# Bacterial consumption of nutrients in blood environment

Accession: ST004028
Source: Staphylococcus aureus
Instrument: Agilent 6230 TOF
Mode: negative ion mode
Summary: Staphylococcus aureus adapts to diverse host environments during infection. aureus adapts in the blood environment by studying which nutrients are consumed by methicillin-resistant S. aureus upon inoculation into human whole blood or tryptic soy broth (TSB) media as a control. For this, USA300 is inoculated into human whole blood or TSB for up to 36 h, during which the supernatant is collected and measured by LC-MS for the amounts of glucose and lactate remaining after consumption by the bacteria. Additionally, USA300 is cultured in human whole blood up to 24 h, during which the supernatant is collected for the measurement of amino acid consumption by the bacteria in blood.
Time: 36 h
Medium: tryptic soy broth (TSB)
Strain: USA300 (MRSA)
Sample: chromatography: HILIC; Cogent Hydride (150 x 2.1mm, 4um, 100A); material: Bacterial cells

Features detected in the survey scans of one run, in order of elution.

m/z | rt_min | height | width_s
278.075 | 5.39 | 9.0e3 | 7
691.380 | 5.39 | 8.9e3 | 47
928.833 | 5.41 | 5.2e4 | 44
996.821 | 5.41 | 4.2e4 | 25
1064.809 | 5.41 | 3.8e4 | 16
826.853 | 5.41 | 2.5e4 | 20
894.840 | 5.41 | 2.4e4 | 18
1030.815 | 5.41 | 2.1e4 | 14
725.374 | 5.41 | 9.5e3 | 43
895.342 | 5.41 | 9.1e3 | 16
997.322 | 5.41 | 8.8e3 | 13
861.349 | 5.41 | 8.5e3 | 14
759.368 | 5.41 | 8.4e3 | 43
1167.291 | 5.41 | 8.3e3 | 15
1099.303 | 5.41 | 8.2e3 | 14
929.335 | 5.41 | 8.1e3 | 17
827.356 | 5.41 | 7.8e3 | 27
554.904 | 5.41 | 6.5e3 | 46
962.828 | 5.42 | 2.1e4 | 15
1098.802 | 5.42 | 1.7e4 | 13
963.330 | 5.42 | 9.6e3 | 15
793.361 | 5.42 | 9.2e3 | 16
1031.318 | 5.42 | 8.6e3 | 14
657.386 | 5.42 | 8.2e3 | 39
1133.297 | 5.42 | 7.2e3 | 15
1178.122 | 5.42 | 6.4e3 | 9
1132.796 | 5.44 | 3.1e4 | 15
690.878 | 5.44 | 3.0e4 | 48
758.865 | 5.44 | 2.9e4 | 45
622.891 | 5.44 | 2.4e4 | 47
850.820 | 5.44 | 7.3e3 | 15
889.829 | 5.44 | 7.0e3 | 11
957.816 | 5.44 | 6.5e3 | 8
1195.780 | 5.44 | 6.0e3 | 9
1166.791 | 5.46 | 1.6e4 | 14
929.838 | 5.46 | 1.0e4 | 23
1065.309 | 5.46 | 6.9e3 | 21
787.847 | 5.46 | 6.2e3 | 13
719.860 | 5.46 | 6.1e3 | 11
793.862 | 5.47 | 1.4e4 | 50
923.828 | 5.47 | 6.6e3 | 12
1025.805 | 5.47 | 6.4e3 | 8
991.814 | 5.47 | 6.4e3 | 10
1127.797 | 5.47 | 6.2e3 | 12
726.877 | 5.47 | 6.1e3 | 49
617.154 | 5.51 | 2.9e4 | 12
685.141 | 5.51 | 1.1e4 | 12
821.844 | 5.51 | 7.5e3 | 13
685.866 | 5.51 | 6.9e3 | 14
623.393 | 5.51 | 6.8e3 | 46
753.130 | 5.51 | 6.7e3 | 12
1093.799 | 5.52 | 6.4e3 | 10
1025.823 | 5.54 | 6.4e3 | 5
651.873 | 5.56 | 6.7e3 | 16
1161.325 | 5.57 | 8.5e3 | 16
1093.826 | 5.57 | 6.4e3 | 10
991.833 | 5.59 | 6.5e3 | 4
957.843 | 5.59 | 6.4e3 | 8
1025.350 | 5.61 | 1.1e4 | 14
1127.332 | 5.61 | 7.9e3 | 17
214.069 | 5.61 | 6.3e3 | 11
645.954 | 5.62 | 1.7e4 | 10
1121.866 | 5.62 | 1.2e4 | 12
923.370 | 5.62 | 1.1e4 | 14
957.364 | 5.62 | 1.1e4 | 14
719.407 | 5.62 | 1.1e4 | 13
1093.339 | 5.62 | 9.6e3 | 15
515.179 | 5.62 | 9.5e3 | 13
1059.346 | 5.62 | 8.3e3 | 15
146.080 | 5.62 | 8.0e3 | 12
1195.319 | 5.62 | 7.9e3 | 16
295.139 | 5.64 | 3.6e4 | 12
374.005 | 5.64 | 2.1e4 | 12
441.993 | 5.64 | 1.9e4 | 10
238.930 | 5.64 | 1.8e4 | 15
509.980 | 5.64 | 1.3e4 | 11
821.389 | 5.64 | 1.2e4 | 13
787.395 | 5.64 | 1.1e4 | 12
148.059 | 5.64 | 1.0e4 | 13
220.071 | 5.64 | 9.9e3 | 15
991.358 | 5.64 | 9.6e3 | 14
400.219 | 5.64 | 7.1e3 | 14
102.055 | 5.66 | 3.1e4 | 11
306.017 | 5.66 | 3.0e4 | 11
713.942 | 5.66 | 1.7e4 | 12
577.967 | 5.66 | 1.5e4 | 11
917.904 | 5.66 | 1.4e4 | 12
985.891 | 5.66 | 1.3e4 | 13
295.087 | 5.66 | 1.2e4 | 10
305.078 | 5.66 | 1.2e4 | 16
753.400 | 5.66 | 1.2e4 | 12
889.376 | 5.66 | 1.2e4 | 15
1053.879 | 5.66 | 1.1e4 | 12
1189.855 | 5.66 | 1.0e4 | 12
447.190 | 5.66 | 9.6e3 | 13
651.420 | 5.66 | 7.7e3 | 13
308.915 | 5.66 | 7.3e3 | 19
951.899 | 5.66 | 6.0e3 | 9
311.135 | 5.67 | 2.4e4 | 14
781.929 | 5.67 | 2.1e4 | 11
306.918 | 5.67 | 2.0e4 | 17
849.917 | 5.67 | 1.6e4 | 12
363.074 | 5.67 | 1.5e4 | 10
855.383 | 5.67 | 1.1e4 | 14
431.063 | 5.67 | 1.1e4 | 9
140.985 | 5.67 | 7.2e3 | 16
1019.885 | 5.67 | 7.2e3 | 9
352.163 | 5.67 | 7.2e3 | 10
685.877 | 5.67 | 6.8e3 | 9
420.136 | 5.67 | 6.7e3 | 7
1054.351 | 5.67 | 6.1e3 | 10
581.525 | 5.69 | 1.7e4 | 13
238.082 | 5.69 | 1.4e4 | 11
685.413 | 5.69 | 9.0e3 | 13
602.329 | 5.69 | 8.0e3 | 11
240.928 | 5.69 | 7.3e3 | 15
310.097 | 5.69 | 6.6e3 | 16
313.099 | 5.69 | 6.5e3 | 15
111.850 | 5.69 | 6.4e3 | 7
376.903 | 5.69 | 6.4e3 | 73
201.980 | 5.71 | 2.2e4 | 13
265.129 | 5.71 | 8.5e3 | 14
180.053 | 5.71 | 7.7e3 | 16
461.151 | 5.74 | 1.2e4 | 16
1166.791 | 5.77 | 1.2e4 | 15
216.933 | 5.79 | 1.7e4 | 13
719.858 | 5.79 | 1.0e4 | 41
1021.634 | 5.79 | 7.7e3 | 11
218.934 | 5.81 | 1.5e4 | 7
855.834 | 5.81 | 9.1e3 | 21
991.808 | 5.81 | 8.6e3 | 15
1059.799 | 5.81 | 7.5e3 | 17
1093.793 | 5.81 | 7.0e3 | 17
1127.785 | 5.82 | 7.7e3 | 16
1195.773 | 5.82 | 6.4e3 | 11
116.926 | 5.84 | 1.0e4 | 76
1025.804 | 5.84 | 8.3e3 | 16
923.821 | 5.84 | 8.1e3 | 19
889.826 | 5.84 | 7.9e3 | 18
651.870 | 5.86 | 8.3e3 | 39
821.839 | 5.86 | 8.0e3 | 37
1054.785 | 5.87 | 6.5e3 | 25
957.816 | 5.89 | 8.3e3 | 18
918.808 | 5.89 | 8.0e3 | 69
986.795 | 5.89 | 7.8e3 | 49
753.852 | 5.91 | 9.6e3 | 25
685.864 | 5.91 | 8.9e3 | 40
850.820 | 5.92 | 9.6e3 | 59
1086.331 | 5.96 | 6.2e3 | 22
787.846 | 5.97 | 8.5e3 | 36
1052.339 | 5.97 | 5.9e3 | 23
848.374 | 5.99 | 6.9e3 | 23
950.356 | 5.99 | 6.7e3 | 23
716.239 | 5.99 | 6.4e3 | 14
984.352 | 5.99 | 6.1e3 | 25
580.260 | 6.01 | 8.5e3 | 17
1018.344 | 6.01 | 6.6e3 | 22
311.135 | 6.02 | 2.1e4 | 30
551.319 | 6.02 | 1.3e4 | 20
780.386 | 6.02 | 7.6e3 | 22
1107.851 | 6.02 | 7.4e3 | 21
617.877 | 6.02 | 6.9e3 | 56
619.307 | 6.02 | 6.1e3 | 25
495.964 | 6.02 | 5.9e3 | 22
882.368 | 6.04 | 7.7e3 | 23
716.842 | 6.04 | 7.3e3 | 63
503.171 | 6.06 | 2.7e4 | 19
435.187 | 6.06 | 2.4e4 | 18
571.160 | 6.06 | 9.7e3 | 18
916.363 | 6.06 | 7.7e3 | 24
427.977 | 6.06 | 7.4e3 | 26
814.383 | 6.06 | 7.3e3 | 24
678.406 | 6.06 | 6.0e3 | 25
186.037 | 6.07 | 9.3e3 | 19
631.939 | 6.07 | 8.9e3 | 25
746.393 | 6.07 | 7.6e3 | 24
1039.862 | 6.07 | 7.1e3 | 25
1175.832 | 6.07 | 6.7e3 | 23
295.140 | 6.09 | 3.2e4 | 26
292.002 | 6.09 | 1.8e4 | 24
767.914 | 6.09 | 1.4e4 | 22
699.926 | 6.09 | 1.3e4 | 24
359.989 | 6.09 | 1.2e4 | 23
835.901 | 6.09 | 1.2e4 | 22
563.951 | 6.09 | 7.5e3 | 24
712.399 | 6.09 | 6.9e3 | 25
352.161 | 6.11 | 1.3e4 | 23
971.875 | 6.11 | 8.8e3 | 24
549.169 | 6.11 | 8.3e3 | 16
118.050 | 6.11 | 8.0e3 | 21
172.941 | 6.11 | 7.0e3 | 88
1116.458 | 6.11 | 6.1e3 | 13
403.032 | 6.12 | 6.8e3 | 18
1138.439 | 6.14 | 1.2e4 | 15
572.183 | 6.14 | 7.8e3 | 14
199.069 | 6.16 | 4.9e4 | 17
88.040 | 6.16 | 4.2e4 | 21
646.855 | 6.16 | 2.1e4 | 63
86.986 | 6.16 | 1.5e4 | 70
396.100 | 6.16 | 1.3e4 | 20
267.063 | 6.16 | 1.3e4 | 13
335.045 | 6.16 | 1.1e4 | 19
903.888 | 6.16 | 1.1e4 | 23
313.098 | 6.16 | 9.8e3 | 29
157.026 | 6.16 | 9.1e3 | 18
225.015 | 6.16 | 8.2e3 | 22
625.334 | 6.16 | 8.0e3 | 19
853.482 | 6.16 | 6.4e3 | 19
260.124 | 6.17 | 3.6e4 | 19
140.985 | 6.17 | 1.1e4 | 27
699.476 | 6.17 | 8.9e3 | 86
345.121 | 6.19 | 9.2e3 | 29
306.155 | 6.19 | 8.0e3 | 23
648.854 | 6.19 | 7.8e3 | 54
296.141 | 6.19 | 7.6e3 | 25
111.860 | 6.19 | 7.4e3 | 12
200.067 | 6.19 | 6.3e3 | 16
226.070 | 6.19 | 6.0e3 | 63
328.112 | 6.21 | 2.0e4 | 18
442.893 | 6.21 | 1.8e4 | 67
782.831 | 6.21 | 1.5e4 | 66
355.138 | 6.21 | 6.6e3 | 17
165.075 | 6.21 | 6.3e3 | 31
511.287 | 6.21 | 6.2e3 | 22
578.868 | 6.22 | 2.4e4 | 61
581.525 | 6.22 | 2.4e4 | 28
714.843 | 6.22 | 2.1e4 | 59
104.953 | 6.22 | 1.4e4 | 66
129.974 | 6.24 | 2.2e4 | 39
510.880 | 6.24 | 2.0e4 | 61
609.556 | 6.24 | 7.6e3 | 28
242.101 | 6.24 | 6.7e3 | 32
102.956 | 6.26 | 4.1e4 | 69
134.045 | 6.26 | 2.0e4 | 29
187.964 | 6.26 | 2.0e4 | 25
170.943 | 6.26 | 1.9e4 | 62
220.072 | 6.26 | 1.5e4 | 26
84.009 | 6.26 | 1.1e4 | 80
403.162 | 6.26 | 9.4e3 | 38
745.482 | 6.26 | 6.5e3 | 26
173.017 | 6.26 | 6.4e3 | 23
374.905 | 6.27 | 1.8e4 | 63
177.066 | 6.27 | 1.4e4 | 71
180.052 | 6.27 | 1.1e4 | 34
582.528 | 6.27 | 1.0e4 | 30
182.980 | 6.27 | 7.8e3 | 41
572.116 | 6.27 | 7.8e3 | 10
309.129 | 6.27 | 7.4e3 | 25
444.891 | 6.27 | 6.9e3 | 69
460.329 | 6.27 | 6.1e3 | 201
1022.411 | 6.27 | 6.1e3 | 6
65.999 | 6.29 | 1.6e4 | 34
312.098 | 6.29 | 1.4e4 | 14
57.976 | 6.29 | 1.3e4 | 78
580.866 | 6.29 | 9.7e3 | 60
521.326 | 6.29 | 9.2e3 | 26
61.988 | 6.31 | 2.6e4 | 59
136.982 | 6.31 | 2.0e4 | 66
505.331 | 6.31 | 1.8e4 | 114
248.039 | 6.31 | 1.5e4 | 52
512.878 | 6.31 | 8.2e3 | 61
197.962 | 6.31 | 7.5e3 | 59
154.036 | 6.31 | 7.1e3 | 57
784.830 | 6.31 | 6.9e3 | 68
380.086 | 6.32 | 1.3e4 | 11
251.100 | 6.32 | 8.4e3 | 29
649.512 | 6.34 | 2.8e4 | 60
137.968 | 6.34 | 7.5e3 | 55
133.922 | 6.36 | 1.3e4 | 76
506.334 | 6.36 | 6.9e3 | 100
677.544 | 6.37 | 8.8e3 | 62
145.923 | 6.39 | 2.2e4 | 53
172.022 | 6.41 | 1.5e4 | 12
550.214 | 6.41 | 1.4e4 | 10
640.183 | 6.41 | 1.2e4 | 16
708.172 | 6.41 | 7.5e3 | 11
572.195 | 6.42 | 2.2e4 | 13
1065.926 | 6.42 | 1.4e4 | 49
104.034 | 6.42 | 9.0e3 | 12
240.006 | 6.42 | 8.4e3 | 5
586.135 | 6.42 | 6.1e3 | 15
136.862 | 6.44 | 1.8e4 | 45
146.923 | 6.44 | 8.4e3 | 51
518.148 | 6.44 | 8.1e3 | 13
496.167 | 6.44 | 6.0e3 | 14
134.865 | 6.47 | 4.6e4 | 45
115.920 | 6.47 | 1.9e4 | 55
132.866 | 6.49 | 4.4e4 | 46
440.250 | 6.52 | 8.0e3 | 16
142.927 | 6.54 | 1.1e4 | 49
876.822 | 6.56 | 8.8e3 | 31
740.845 | 6.57 | 1.7e4 | 37
958.972 | 6.57 | 7.4e3 | 81
944.808 | 6.57 | 7.2e3 | 28
1035.832 | 6.57 | 6.9e3 | 9
672.857 | 6.59 | 2.1e4 | 35
808.833 | 6.59 | 1.3e4 | 35
740.491 | 6.59 | 8.7e3 | 18
594.843 | 6.59 | 7.8e3 | 40
730.818 | 6.59 | 7.2e3 | 42
278.123 | 6.61 | 6.1e3 | 49
915.594 | 6.64 | 3.0e4 | 16
216.933 | 6.64 | 2.7e4 | 52
218.934 | 6.64 | 2.0e4 | 44
726.510 | 6.64 | 8.8e3 | 16
662.830 | 6.64 | 6.8e3 | 41
798.805 | 6.64 | 6.8e3 | 37
141.922 | 6.67 | 6.8e3 | 57
604.870 | 6.69 | 2.3e4 | 36
536.883 | 6.71 | 2.5e4 | 37
118.050 | 6.71 | 2.3e4 | 13
239.087 | 6.71 | 7.6e3 | 9
130.927 | 6.71 | 6.4e3 | 16
182.985 | 6.71 | 6.1e3 | 16
186.037 | 6.72 | 2.4e4 | 14
254.025 | 6.72 | 1.1e4 | 15
1038.001 | 6.72 | 6.8e3 | 79
526.855 | 6.74 | 6.9e3 | 35
441.053 | 6.74 | 6.8e3 | 61
573.317 | 6.76 | 7.8e3 | 56
458.868 | 6.76 | 6.5e3 | 31
824.808 | 6.77 | 8.8e3 | 30
617.153 | 6.77 | 6.4e3 | 15
468.895 | 6.81 | 2.4e4 | 34
549.166 | 6.81 | 1.0e4 | 15
154.974 | 6.82 | 9.0e3 | 148
563.183 | 6.84 | 7.8e3 | 17
237.984 | 6.86 | 3.1e4 | 55
688.831 | 6.87 | 1.3e4 | 29
756.819 | 6.89 | 1.1e4 | 27
363.127 | 6.91 | 4.7e4 | 22
301.149 | 6.91 | 1.8e4 | 13
305.077 | 6.92 | 3.7e4 | 32
379.123 | 6.92 | 2.4e4 | 15
373.065 | 6.92 | 1.9e4 | 31
381.084 | 6.94 | 4.2e4 | 10
279.070 | 6.94 | 3.4e4 | 12
400.908 | 6.94 | 3.0e4 | 35
313.097 | 6.94 | 2.0e4 | 9
311.134 | 6.94 | 1.8e4 | 16
552.857 | 6.94 | 1.6e4 | 24
620.844 | 6.94 | 1.4e4 | 27
617.275 | 6.94 | 8.4e3 | 21
772.795 | 6.94 | 8.1e3 | 23
688.327 | 6.96 | 1.2e4 | 13
239.089 | 6.96 | 1.0e4 | 103
267.092 | 6.96 | 7.8e3 | 12
251.099 | 6.96 | 6.3e3 | 22
211.082 | 6.97 | 2.7e4 | 13
388.152 | 6.97 | 1.9e4 | 9
165.076 | 6.97 | 6.6e3 | 14
309.131 | 6.99 | 3.1e4 | 7
332.920 | 6.99 | 2.9e4 | 31
349.170 | 6.99 | 2.6e4 | 6
484.869 | 6.99 | 1.7e4 | 17
226.080 | 6.99 | 1.7e4 | 12
704.806 | 6.99 | 1.1e4 | 15
718.373 | 6.99 | 9.7e3 | 9
417.158 | 6.99 | 8.7e3 | 8
240.088 | 6.99 | 6.0e3 | 62
352.161 | 7.01 | 4.0e4 | 7
420.149 | 7.01 | 3.9e4 | 8
273.155 | 7.01 | 3.3e4 | 6
650.386 | 7.01 | 2.2e4 | 6
306.155 | 7.01 | 2.1e4 | 7
416.882 | 7.01 | 1.9e4 | 9
666.345 | 7.01 | 1.4e4 | 27
568.830 | 7.01 | 1.3e4 | 6
205.074 | 7.01 | 1.2e4 | 7
636.818 | 7.01 | 1.1e4 | 13
396.126 | 7.01 | 1.1e4 | 14
720.779 | 7.01 | 8.8e3 | 6
511.257 | 7.01 | 8.6e3 | 7
788.769 | 7.01 | 8.0e3 | 6
442.169 | 7.01 | 7.7e3 | 8
304.034 | 7.01 | 7.5e3 | 19
348.894 | 7.02 | 2.4e4 | 30
349.111 | 7.02 | 1.8e4 | 7
281.123 | 7.02 | 1.4e4 | 7
500.843 | 7.02 | 1.4e4 | 6
442.226 | 7.02 | 1.3e4 | 6
584.805 | 7.02 | 1.1e4 | 20
652.793 | 7.02 | 1.0e4 | 5
736.754 | 7.02 | 9.1e3 | 5
804.742 | 7.02 | 7.3e3 | 4
426.234 | 7.02 | 6.8e3 | 7
235.118 | 7.02 | 6.7e3 | 8
820.716 | 7.02 | 6.0e3 | 18
432.856 | 7.04 | 1.8e4 | 66
668.766 | 7.04 | 1.0e4 | 22
148.051 | 7.04 | 9.5e3 | 7
705.304 | 7.04 | 6.7e3 | 33
904.676 | 7.04 | 6.1e3 | 25
214.918 | 7.07 | 1.0e4 | 31
936.625 | 7.07 | 7.6e3 | 25
321.051 | 7.09 | 4.6e4 | 71
600.778 | 7.09 | 1.4e4 | 68
405.013 | 7.09 | 1.3e4 | 29
852.662 | 7.09 | 9.7e3 | 26
836.688 | 7.09 | 7.9e3 | 29
